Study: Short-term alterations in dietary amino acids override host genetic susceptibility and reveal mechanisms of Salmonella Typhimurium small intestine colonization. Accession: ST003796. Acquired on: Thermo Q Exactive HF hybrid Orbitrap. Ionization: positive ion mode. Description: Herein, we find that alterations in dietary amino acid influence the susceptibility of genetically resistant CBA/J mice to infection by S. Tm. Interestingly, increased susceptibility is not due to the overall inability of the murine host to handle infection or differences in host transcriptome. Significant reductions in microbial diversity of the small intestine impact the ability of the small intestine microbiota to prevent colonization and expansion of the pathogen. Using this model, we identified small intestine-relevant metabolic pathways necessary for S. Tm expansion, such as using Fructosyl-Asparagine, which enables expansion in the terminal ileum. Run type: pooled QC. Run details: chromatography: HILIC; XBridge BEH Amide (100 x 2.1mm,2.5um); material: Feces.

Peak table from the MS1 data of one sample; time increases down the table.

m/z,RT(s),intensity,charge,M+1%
345.250,509,2.6e6,1,16
329.157,509,1.0e6,1,13
322.161,509,5.2e5,-,-
480.616,509,4.2e5,-,-
317.218,509,2.5e6,1,16
319.161,509,7.0e5,-,-
361.172,509,5.1e5,-,-
238.038,509,5.9e5,-,-
575.281,509,5.3e5,2,57
116.034,510,2.7e6,1,8
312.167,510,4.9e5,-,-
400.575,510,2.8e6,3,44
351.158,510,4.9e5,1,26
417.246,510,1.9e6,1,20
389.251,510,4.9e5,-,-
287.117,511,4.7e5,-,-
398.203,511,4.2e5,-,-
345.225,511,7.3e5,1,19
630.382,511,5.4e5,1,31
488.283,511,4.9e5,-,-
305.146,511,4.4e5,-,-
198.088,511,4.1e5,-,-
446.297,511,4.1e5,1,24
118.086,512,8.4e5,-,-
223.144,512,3.9e5,-,-
548.283,512,3.9e5,1,27
343.173,512,9.1e5,-,-
446.152,512,5.2e5,1,19
343.234,512,6.0e5,-,-
145.120,512,5.4e5,-,-
520.840,512,5.3e5,2,71
458.297,512,4.6e5,-,-
441.209,512,4.4e5,-,-
332.145,512,3.9e5,-,-
163.071,513,9.3e5,-,-
394.191,513,4.0e5,2,39
384.188,513,1.6e6,1,19
475.241,513,8.7e5,1,24
571.320,513,8.3e5,1,31
319.150,513,7.2e5,1,12
288.228,513,2.6e6,1,15
376.228,513,9.0e5,1,12
383.204,513,5.6e5,-,-
306.159,514,1.1e6,1,15
462.220,514,1.0e6,1,26
439.224,514,2.7e6,2,53
278.153,514,9.7e5,1,20
517.312,514,6.0e5,2,49
74.097,515,3.1e6,-,-
877.441,515,1.4e6,1,52
86.097,515,5.0e5,-,-
440.226,515,4.1e5,-,-
401.737,515,1.0e6,2,31
802.467,515,7.7e5,1,39
331.161,515,6.2e5,-,-
207.098,515,2.1e6,1,9
408.224,515,1.9e6,1,21
585.330,515,8.4e5,2,60
346.172,515,7.2e5,1,17
473.283,515,1.5e6,-,-
446.260,515,6.0e5,-,-
854.404,515,4.9e5,1,47
434.187,515,4.6e5,1,21
729.883,515,3.9e5,2,75
471.293,515,3.9e5,-,-
206.152,516,2.5e6,2,23
174.076,516,2.1e6,1,9
216.147,516,7.4e5,-,-
225.124,517,3.0e6,-,-
797.688,517,2.3e6,3,111
347.229,517,1.4e6,1,19
389.239,517,1.4e6,-,-
334.124,517,6.3e5,1,15
255.134,517,5.7e5,1,16
451.230,517,5.1e5,-,-
170.093,517,8.8e5,-,-
240.098,517,4.4e5,-,-
513.294,517,4.2e5,1,26
248.124,517,1.2e6,-,-
235.093,517,1.0e6,1,9
86.097,518,3.1e6,1,7
234.108,518,2.4e6,1,10
103.123,518,1.6e6,1,7
617.362,518,7.2e5,1,31
488.308,518,3.9e5,-,-
74.096,518,3.1e6,-,-
332.156,518,1.5e6,1,11
375.235,518,1.1e6,1,20
190.082,518,8.7e5,-,-
203.139,518,6.3e5,-,-
599.291,519,5.8e5,2,60
204.098,519,6.7e5,-,-
174.160,519,4.9e5,-,-
394.743,519,1.4e6,2,47
372.188,519,7.8e5,-,-
474.290,519,4.5e5,-,-
591.274,519,4.2e5,-,-
388.255,520,1.6e6,1,18
259.129,520,9.1e5,1,10
460.277,520,7.6e5,1,28
239.150,520,4.7e5,-,-
374.239,520,2.9e6,-,-
402.271,520,1.2e6,1,20
402.247,520,8.3e5,1,19
319.140,520,9.2e5,-,-
301.151,520,4.0e5,-,-
262.103,521,1.5e6,1,10
592.313,521,7.4e5,1,31
416.262,521,2.8e6,1,18
358.172,521,7.6e5,1,12
260.197,522,2.4e6,1,15
349.161,522,4.2e5,-,-
338.182,522,2.7e6,1,16
369.250,522,9.6e5,1,19
581.329,522,4.2e5,1,28
356.193,523,1.3e6,-,-
189.135,523,1.1e6,-,-
185.129,523,9.4e5,2,20
345.225,523,7.9e5,1,19
287.135,523,6.5e5,1,12
269.113,523,7.3e5,-,-
417.246,523,4.8e5,1,19
572.340,523,4.7e5,2,56
317.218,524,3.1e6,1,16
161.129,524,2.2e6,1,8
426.210,524,1.6e6,-,-
126.091,524,6.1e5,-,-
253.093,524,5.1e5,-,-
331.209,524,7.5e5,1,15
188.139,524,5.7e5,-,-
409.244,524,5.1e5,1,22
265.130,524,4.5e5,-,-
143.118,524,4.1e5,-,-
130.086,525,5.3e5,-,-
530.305,525,1.2e6,1,32
278.153,525,1.2e6,1,13
306.130,525,6.4e5,1,14
310.096,525,4.3e5,-,-
625.822,525,4.0e5,2,95
553.199,526,8.9e5,1,24
445.276,526,5.1e5,-,-
423.224,526,4.1e5,-,-
351.176,526,1.3e6,1,17
299.085,526,6.0e5,-,-
341.182,526,4.2e5,1,23
337.144,526,8.5e5,1,15
566.257,526,4.4e5,2,65
304.150,527,2.3e6,1,15
873.748,527,7.5e5,-,-
276.119,527,2.6e6,1,16
163.071,527,9.9e5,-,-
235.093,527,7.7e5,-,-
874.082,527,5.8e5,-,-
375.224,527,5.4e5,-,-
315.166,527,5.2e5,-,-
328.106,528,1.9e6,-,-
217.082,528,4.4e5,-,-
204.098,528,1.4e6,1,10
326.182,528,9.0e5,1,20
365.182,528,8.6e5,1,20
571.345,528,6.6e5,-,-
873.414,528,5.8e5,-,-
205.082,529,2.1e6,1,7
310.176,529,1.5e6,-,-
272.135,529,2.1e6,1,10
347.229,529,1.4e6,1,21
304.162,529,1.1e6,1,11
331.234,529,9.4e5,1,22
564.314,529,8.0e5,1,31
320.145,529,4.0e5,-,-
527.753,530,8.2e5,2,50
347.192,530,4.8e5,1,20
312.166,531,3.9e5,-,-
234.108,531,1.7e6,1,9
415.194,531,1.3e6,1,19
442.192,531,1.2e6,-,-
249.108,531,1.2e6,1,12
293.134,532,5.1e5,1,13
981.979,532,3.8e5,2,103
556.236,532,9.9e5,1,24
653.350,532,3.9e5,1,29
347.156,532,1.0e6,-,-
373.244,532,6.1e5,-,-
444.259,532,5.7e5,1,14
259.140,533,1.3e6,-,-
389.239,533,8.6e5,1,20
257.124,533,5.0e5,-,-
258.109,533,7.2e5,1,13
317.218,534,2.6e6,1,17
434.225,534,1.5e6,-,-
383.204,534,8.1e5,1,18
276.138,534,8.9e5,-,-
871.946,534,5.4e5,2,89
309.129,534,6.1e5,-,-
349.190,534,5.1e5,1,18
438.235,534,3.8e5,-,-
325.113,534,1.4e6,1,13
418.265,534,1.2e6,1,24
343.124,534,8.2e5,1,14
505.176,534,7.5e5,1,24
